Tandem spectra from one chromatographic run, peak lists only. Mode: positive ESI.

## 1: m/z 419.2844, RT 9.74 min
strong (>30%): 89.982 101.908 121.106 167.028 179.147 191.066 199.088 205.086 218.113 223.094 223.129 226.948 235.128 237.152 249.153 262.113 291.151 293.134 293.165 296.329 299.734 306.247 317.189 321.214 331.301 348.205 361.261 366.157 372.238 373.302 377.262 391.150 399.197 399.376 417.158 417.295

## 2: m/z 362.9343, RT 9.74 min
strong (>30%): 226.953 361.202 361.234 361.271
medium (5-30%): 92.050 99.079 109.117 110.063 116.002 132.990 135.048 158.963 165.089 205.086 209.081 210.147 215.148 229.124 235.122 247.128 251.089 251.122 255.724 266.120 268.271 272.131 275.147 285.238 290.282 293.086 296.322 305.182 305.210 360.323 361.140 361.363

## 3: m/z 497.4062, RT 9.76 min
strong (>30%): 158.962 226.951 494.569 495.375 495.573
medium (5-30%): 109.100 111.114 123.080 123.118 126.063 147.122 151.153 152.150 163.115 165.132 207.114 242.253 252.275 254.290 259.102 291.204 326.162 343.280 371.201 379.305 384.212 429.155 429.206 431.283 447.301 447.903 452.256 463.277 467.437 494.531 495.532

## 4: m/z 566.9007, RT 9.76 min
strong (>30%): 158.962 226.951 282.316 520.572
medium (5-30%): 107.089 111.114 123.115 205.080 227.956 239.145 259.015 281.295 283.333 284.301 307.149 337.210 347.295 388.284 401.139 405.171 425.232 448.354 463.384 465.288 487.845 497.365 511.359 521.591 548.562 563.283 563.369 563.402 564.383 565.150 565.354 565.366

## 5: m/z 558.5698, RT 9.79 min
strong (>30%): 135.003 137.139 151.030 151.047 178.122 179.077 181.072 190.125 205.117 216.921 223.090 226.954 263.199 264.269 291.133 305.178 307.219 311.149 343.223 347.143 352.144 367.670 375.342 398.973 423.207 429.394 431.346 471.414 495.284 497.429 499.406 513.436 555.399 555.462 556.451 558.562

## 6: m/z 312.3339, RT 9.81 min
strong (>30%): 110.101 124.113 135.121 157.102 163.110 180.088 183.063 184.896 186.124 212.076 260.215 267.277 268.160 279.139 310.219

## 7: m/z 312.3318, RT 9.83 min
strong (>30%): 123.089 140.146 154.132 185.118 185.139 195.059 199.029 221.941 253.101 253.143 294.314
medium (5-30%): 151.071

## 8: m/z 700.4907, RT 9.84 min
strong (>30%): 102.848 226.947 273.183 277.141 286.321 301.694 303.207 362.836 362.924 363.174 374.946 393.929 430.913 466.539 467.528 486.295 498.894 550.667 567.363 573.500 680.456 697.531 698.494
medium (5-30%): 227.002 239.158 267.167 294.949 352.926 363.211 368.874 426.802 584.322 641.574 643.521 669.389 697.979

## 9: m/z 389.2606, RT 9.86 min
strong (>30%): 110.980 113.059 115.078 116.062 117.933 150.091 159.044 173.020 188.106 189.090 197.946 210.130 221.082 225.120 251.048 268.131 275.167 277.132 277.181 285.063 296.168 299.031 302.798 319.220 325.225 329.175 331.183 333.275 334.206 336.272 341.191 367.671 372.126 372.172 387.194 387.238

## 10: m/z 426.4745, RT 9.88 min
strong (>30%): 101.063 121.059 123.120 125.136 132.094 136.083 158.966 175.967 197.124 198.078 198.214 205.114 226.254 227.251 230.248 237.106 240.270 253.095 255.056 258.276 273.104 281.191 283.328 295.148 301.169 306.309 359.149 362.119 365.228 369.290 381.129 384.260 390.311 407.237 408.449 424.494

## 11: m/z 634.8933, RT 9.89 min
strong (>30%): 226.952
medium (5-30%): 123.078 148.929 158.967 186.898 207.097 209.081 236.136 240.918 247.209 255.122 279.109 321.278 337.229 349.208 351.163 352.907 361.325 362.267 365.220 368.315 371.174 400.291 435.007 435.140 463.980 563.363 571.371 579.362 586.132 600.862 610.423 631.271 631.495 632.474 632.524

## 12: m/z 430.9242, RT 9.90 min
strong (>30%): 119.083 140.082 151.076 158.964 165.094 185.882 203.225 205.131 221.094 235.124 253.167 263.157 277.147 295.044 295.150 296.153 300.126 305.132 319.180 319.222 343.293 345.276 361.259 371.187 372.221 372.290 375.211 387.300 393.735 428.204 428.237 428.435 428.485 429.165 429.323 429.404

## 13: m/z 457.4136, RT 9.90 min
strong (>30%): 109.100 121.063 135.123 137.090 165.091 180.056 184.885 185.890 222.166 225.125 235.124 235.154 247.130 264.114 275.166 279.092 319.182 321.163 323.142 333.194 349.200 359.141 360.262 370.189 373.359 388.437 392.263 401.214 403.202 403.282 413.219 433.318 455.211 455.304 455.529 455.853

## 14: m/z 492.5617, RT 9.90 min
strong (>30%): 150.973 161.116 162.950 165.921 193.081 195.097 201.131 207.171 214.252 215.171 242.283 249.184 263.199 270.322 279.179 291.116 321.213 321.249 333.260 346.242 380.387 413.348 415.269 425.257 431.260 433.360 434.450 444.229 489.310 489.375 490.261 490.364 490.525 490.812

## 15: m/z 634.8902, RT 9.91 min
strong (>30%): 226.950
medium (5-30%): 123.047 139.080 149.077 158.963 181.129 193.090 217.049 218.924 221.111 221.215 223.134 231.067 252.873 263.241 270.151 282.257 285.167 322.309 333.198 351.166 357.212 359.171 373.163 377.156 423.715 466.534 467.234 479.414 510.450 543.460 601.510 631.355 631.535 632.511 632.557

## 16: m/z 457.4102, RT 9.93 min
strong (>30%): 118.153 120.984 123.080 123.115 125.068 126.068 132.989 138.138 138.977 166.164 181.088 187.034 189.010 191.059 197.075 225.154 249.193 251.121 252.873 260.127 267.130 271.208 272.186 274.212 287.142 371.257 391.226 399.251 413.344 443.348 446.408 454.323 454.503 455.168 455.303 455.333

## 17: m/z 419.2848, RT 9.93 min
strong (>30%): 109.088 111.044 116.051 142.063 152.152 158.967 175.046 181.085 196.888 207.095 218.915 219.130 221.153 237.115 247.086 253.101 259.133 263.157 265.110 281.174 290.216 291.231 305.205 309.210 319.140 320.222 327.143 353.224 361.157 361.211 361.236 401.303 403.162 417.252 417.292 417.369

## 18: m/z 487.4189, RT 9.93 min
strong (>30%): 123.044 153.019 216.924 217.049 256.286 372.044 429.271 431.158 431.344 432.357 484.529 485.388
medium (5-30%): 126.099 137.101 149.055 197.017 217.128 230.937 234.136 237.139 259.303 263.086 263.126 320.197 321.188 327.147 358.307 363.248 375.313 401.381 403.277 413.271 453.789 484.390 485.528 485.780

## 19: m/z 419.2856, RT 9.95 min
strong (>30%): 129.071 135.117 142.061 166.088 176.078 191.142 195.070 212.085 219.098 221.121 228.061 234.118 263.164 279.253 293.137 313.190 315.037 316.193 317.164 319.195 319.230 321.128 331.205 333.180 333.228 350.235 359.141 359.263 361.291 363.192 377.323 385.201 387.235 396.735 417.246 417.293

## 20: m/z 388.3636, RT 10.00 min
strong (>30%): 95.084 104.022 129.133 132.967 133.105 149.019 151.160 163.076 178.060 193.085 231.051 235.132 236.134 245.114 247.141 256.849 262.146 282.332 287.202 291.189 296.333 317.282 318.254 320.153 329.179 331.143 333.171 345.239 348.217 360.343 369.124 369.307 371.207 373.234 386.359 386.398

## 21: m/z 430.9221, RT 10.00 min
strong (>30%): 133.084 158.964 223.097 226.951 321.194 429.226 429.238 429.306
medium (5-30%): 109.099 122.063 123.045 163.070 169.049 180.790 184.891 186.068 193.119 225.052 249.138 275.158 295.118 318.105 331.183 331.277 341.200 345.282 347.887 348.184 349.239 361.239 362.212 369.208 373.242 374.246 375.140 428.203

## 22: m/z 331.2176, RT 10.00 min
strong (>30%): 107.106 113.943 114.092 125.092 151.141 172.069 173.052 215.122 263.120 268.262 311.221

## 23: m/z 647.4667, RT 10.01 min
strong (>30%): 226.947 519.522 644.539 645.516 647.458
medium (5-30%): 108.056 151.079 165.056 186.122 199.184 201.048 221.148 225.102 237.113 238.123 250.897 265.142 280.126 281.264 289.094 305.138 357.143 365.051 417.315 424.275 447.392 448.390 465.342 492.452 520.484 532.463 553.372 585.481 602.403 644.443 645.484

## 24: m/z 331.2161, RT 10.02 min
strong (>30%): 106.072 108.080 109.102 138.111 146.036 146.101 163.116 192.170 193.082 215.834 240.267 273.124 273.163 286.217 329.203

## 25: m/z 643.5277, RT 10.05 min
strong (>30%): 226.950 280.261 283.267 284.266 480.544 500.482 518.495 641.417 641.511 641.937 643.524
medium (5-30%): 107.099 117.059 126.039 161.055 177.118 179.083 234.893 240.922 262.253 289.208 339.264 354.895 388.230 417.271 417.365 420.383 443.361 501.513 540.278 553.440 577.414 599.419 640.092 640.929 641.575

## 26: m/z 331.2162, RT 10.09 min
strong (>30%): 77.960 118.065 121.101 125.105 126.099 137.093 149.024 177.849 188.076 193.082 219.107 223.117 240.267 241.274 268.271 271.124 273.160 275.165 276.175 296.175 300.144 312.327 315.161

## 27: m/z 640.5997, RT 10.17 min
strong (>30%): 283.262 284.263
medium (5-30%): 114.854 161.101 175.034 177.049 177.086 193.079 201.118 226.946 231.204 234.896 242.915 255.227 263.158 311.292 345.210 347.225 367.171 369.107 371.235 377.200 385.232 387.293 429.244 451.233 467.309 471.388 494.555 500.891 513.434 518.499 519.494 611.402 622.938

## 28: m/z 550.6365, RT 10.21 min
strong (>30%): 313.181 547.437
medium (5-30%): 90.986 121.105 130.163 137.132 139.148 165.160 169.123 195.106 195.139 200.958 226.949 246.252 261.037 271.286 273.271 282.309 293.181 307.214 311.149 311.356 314.172 333.271 380.357 410.199 412.940 417.279 449.243 473.247 535.564 539.866 547.339 547.411 548.331 548.566

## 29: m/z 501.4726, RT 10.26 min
strong (>30%): 158.965 226.950 485.409 486.398 498.584
medium (5-30%): 97.107 127.082 179.101 235.125 252.883 268.299 275.121 277.165 293.281 301.138 352.361 353.354 367.186 371.133 373.302 375.119 391.248 431.364 442.332 443.352 444.352 446.326 447.938 483.320 498.396 499.231 499.422

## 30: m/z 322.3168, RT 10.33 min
strong (>30%): 101.063 110.059 112.074 121.066 121.101 135.098 179.061 186.048 186.105 191.150 193.090 201.233 209.069 211.080 229.156 233.148 234.121 261.114 262.016 265.118 267.062 276.009 276.171 305.140 317.039 320.151 320.761

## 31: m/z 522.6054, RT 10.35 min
strong (>30%): 151.148 254.289 282.313 283.047 406.227 445.254 493.520 519.562 520.291 520.407 520.576
medium (5-30%): 109.103 123.058 135.116 158.961 169.201 177.102 181.084 206.928 243.291 250.122 263.074 270.317 277.148 293.127 322.310 327.257 348.161 349.181 379.286 386.276 420.066 501.373 504.408 519.072 520.464

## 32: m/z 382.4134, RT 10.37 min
strong (>30%): 158.154
medium (5-30%): 109.104 135.121 159.162 161.135 175.146 201.164
weak (<5%): 111.003 119.084 122.107 130.967 137.136 138.111 147.116 151.074 151.099 154.081 163.146 172.170 173.179 195.065 199.150 204.187 219.072 219.172 243.935 293.123 303.013 307.143 315.209 316.208 324.333 326.217 339.078 371.398 380.210

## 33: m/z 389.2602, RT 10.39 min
strong (>30%): 104.991 107.085 109.103 123.078 127.083 138.064 163.052 163.069 165.051 179.097 193.084 194.118 217.115 227.164 237.113 255.117 304.164 331.186 334.072 350.825 387.235
medium (5-30%): 123.047 129.074 188.981 231.056 247.128 258.114 259.882 261.170 276.129 315.221 319.145 332.288 346.247 347.207 387.304

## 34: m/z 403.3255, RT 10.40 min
strong (>30%): 115.072 132.985 135.080 141.043 158.966 171.120 179.066 235.128 243.102 259.087 261.144 265.131 271.020 275.098 281.109 299.114 305.245 308.208 315.225 317.242 330.165 333.217 334.177 334.217 336.221 345.193 345.222 347.244 359.214 382.320 386.198 387.257 389.259 401.194 401.271 401.302

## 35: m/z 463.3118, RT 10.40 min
strong (>30%): 109.101 265.141 360.184 375.261 375.293 461.276 461.316 461.359
medium (5-30%): 123.939 149.092 163.073 165.051 179.073 184.888 191.063 191.107 193.085 235.137 242.281 247.131 270.316 278.183 291.205 311.181 321.204 331.099 355.256 360.256 368.997 389.282 394.246 402.193 415.355 426.741 435.768 461.387

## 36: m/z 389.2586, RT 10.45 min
strong (>30%): 113.915 123.043 123.082 129.064 139.076 152.083 160.110 192.076 205.083 218.115 229.859 235.124 237.112 256.163 261.149 281.295 286.810 288.159 291.150 301.138 301.165 303.234 305.223 321.139 323.147 327.177 329.172 329.254 331.147 331.218 333.217 347.236 373.121 373.233 387.235 387.301

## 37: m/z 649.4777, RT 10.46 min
strong (>30%): 243.940 647.449
medium (5-30%): 169.087 177.134 195.092 211.061 226.951 242.928 244.928 259.234 263.152 281.162 310.066 325.132 351.194 365.210 380.260 406.222 474.426 481.231 515.432 519.389 535.318 536.321 536.584 537.344 537.573 553.204 582.361 617.605 633.374 640.572 645.139 646.509 647.345 647.524

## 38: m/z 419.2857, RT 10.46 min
strong (>30%): 107.087 123.038 124.080 151.103 158.049 166.912 193.088 194.126 207.135 213.013 221.115 223.102 233.121 255.113 277.174 280.195 281.112 288.126 291.154 291.229 293.139 317.164 333.166 333.250 341.765 355.222 359.255 361.174 389.270 399.294 402.305 416.378 417.204 417.225 417.258 417.289

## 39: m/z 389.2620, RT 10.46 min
strong (>30%): 123.085 123.113 149.031 162.095 163.072 178.987 184.977 188.979 205.120 205.146 224.037 232.162 235.167 241.843 263.158 263.710 273.171 273.177 274.309 276.152 279.193 283.141 287.161 289.140 291.168 303.221 319.245 330.263 331.167 345.188 350.806 359.179 371.178 373.233 387.239 387.317

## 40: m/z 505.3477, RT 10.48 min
strong (>30%): 109.107 111.089 111.118 147.125 149.133 151.152 158.969 181.086 181.110 203.093 219.172 228.248 235.131 235.164 238.248 240.267 241.086 256.258 261.186 276.165 284.291 293.209 319.191 347.199 371.167 374.904 404.367 457.278 458.232 502.468 503.281 503.322 503.393 503.408 503.491 503.526

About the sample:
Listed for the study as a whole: Acropora, Porites
Instrument: maXis
Study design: Coral holobionts on remote reef islands were sampled along transects across the interface with competing algae or other corals. Samples A to E run from coral, through the interaction zone, into the competitor. The study tests how self versus non-self interactions change the coral metabolome.
Run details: method: maXis qTOF positive mode; material: coral or algae tissue disc; extract: 70% methanol; transect sample: E; setting: Vostok island
Data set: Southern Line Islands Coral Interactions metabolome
